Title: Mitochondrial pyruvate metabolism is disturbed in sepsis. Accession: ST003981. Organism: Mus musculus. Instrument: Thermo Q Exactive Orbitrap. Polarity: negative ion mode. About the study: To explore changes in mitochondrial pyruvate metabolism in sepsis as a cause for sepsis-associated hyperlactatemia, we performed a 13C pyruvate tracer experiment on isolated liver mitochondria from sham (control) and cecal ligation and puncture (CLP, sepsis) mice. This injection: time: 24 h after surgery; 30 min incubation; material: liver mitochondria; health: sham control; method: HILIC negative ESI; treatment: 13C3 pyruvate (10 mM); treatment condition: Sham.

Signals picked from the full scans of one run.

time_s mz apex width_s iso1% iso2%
1977 560.435 3.2e6 16 - -
1977 469.363 7.1e5 23 - -
1979 861.546 8.1e5 43 - -
1979 572.435 4.5e5 21 - -
1981 602.445 4.4e6 16 37 5
1981 888.554 1.2e6 47 - -
1981 98.509 4.8e5 34 - -
1981 561.438 9.6e5 17 19 -
1981 424.389 8.2e5 21 - -
1983 604.461 1.3e7 18 36 4
1983 505.373 6.4e6 166 - -
1983 583.380 8.3e5 106 - -
1985 839.483 1.9e6 17 54 -
1986 582.377 2.6e6 115 - -
1986 469.436 1.0e6 18 - -
1989 817.489 5.1e5 18 - -
1990 526.458 8.9e5 41 34 -
1991 815.483 3.5e6 18 - -
1991 346.284 8.9e5 12 - -
1992 492.404 8.1e5 17 32 -
1992 333.277 5.2e5 17 - -
1994 816.487 1.9e6 17 - -
1995 200.858 5.5e5 51 - -
1995 283.272 2.1e6 4 - -
1996 508.348 5.1e5 33 - -
1996 775.536 5.1e5 20 - -
1996 286.272 4.8e5 9 - -
1996 883.529 1.1e7 26 - -
1996 806.494 3.1e6 32 52 16
1997 116.928 6.9e6 72 - -
1997 329.267 1.6e6 17 21 -
1997 767.484 1.2e6 16 56 -
1997 629.553 8.9e5 16 44 -
1997 616.541 7.9e5 15 20 -
1997 365.265 7.2e5 19 - -
1998 567.535 7.0e6 14 39 9
1998 791.483 4.1e6 14 - -
1998 214.070 3.6e6 362 - -
1998 793.489 6.1e5 14 - -
1998 464.104 5.1e5 20 - -
1999 773.531 3.6e6 29 - -
1999 393.265 8.9e5 17 - -
1999 70.817 7.3e5 17 - -
1999 442.388 6.2e5 17 - -
1999 698.439 5.3e5 121 - -
1999 575.454 6.4e6 18 19 5
1999 792.487 2.2e6 14 - -
1999 615.538 1.7e6 16 - -
1999 669.448 9.7e5 36 - -
1999 343.283 8.7e5 17 - -
1999 697.479 7.8e5 53 - -
1999 283.278 4.5e5 3 - -
2000 319.239 1.2e6 17 26 -
2002 782.495 2.9e6 29 - -
2002 884.532 5.9e6 26 - -
2002 774.534 1.8e6 30 - -
2003 860.533 1.7e6 32 - -
2003 284.258 6.8e5 21 - -
2003 212.070 5.9e5 15 - -
2004 745.500 4.3e6 28 - -
2004 834.524 3.4e6 51 49 -
2004 783.498 1.4e6 29 30 -
2005 859.530 3.1e6 30 - -
2006 618.476 9.5e6 18 35 4
2006 283.255 3.4e6 18 - -
2006 743.484 1.4e6 16 42 -
2006 316.260 4.8e5 16 - -
2006 746.503 1.8e6 29 23 -
2006 617.464 9.2e5 20 - -
2007 836.531 5.0e5 37 - -
2008 616.461 2.5e6 26 - -
2008 576.446 7.4e5 18 - -
2008 620.483 6.1e5 18 - -
2008 429.368 1.6e6 29 - -
2008 393.293 4.8e5 5 - -
2009 213.074 6.3e5 139 - -
2010 130.944 1.5e7 13 - -
2012 736.517 7.7e6 18 46 9
2013 509.431 5.8e5 26 28 -
2014 965.421 4.8e5 15 66 -
2015 112.001 6.5e5 324 - -
2015 812.532 9.0e5 52 - -
2015 212.080 4.7e5 9 - -
2016 570.521 5.1e5 41 37 -
2016 96.170 1.5e6 15 - -
2016 697.437 1.1e6 141 - -
2016 96.169 1.0e6 14 - -
2016 96.281 6.7e5 15 - -
2017 332.269 7.7e5 80 - -
2017 823.546 6.2e5 34 - -
2017 212.070 6.0e5 3 - -
2019 346.284 9.3e5 27 - -
2021 309.278 1.0e7 15 - -
2021 210.059 4.7e5 221 - -
2022 810.526 6.6e6 51 47 -
2022 841.498 6.0e6 21 53 15
2022 90.948 6.9e5 18 - -
2023 90.836 1.7e6 18 - -
2023 90.836 1.0e6 18 - -
2023 310.281 2.2e6 20 - -
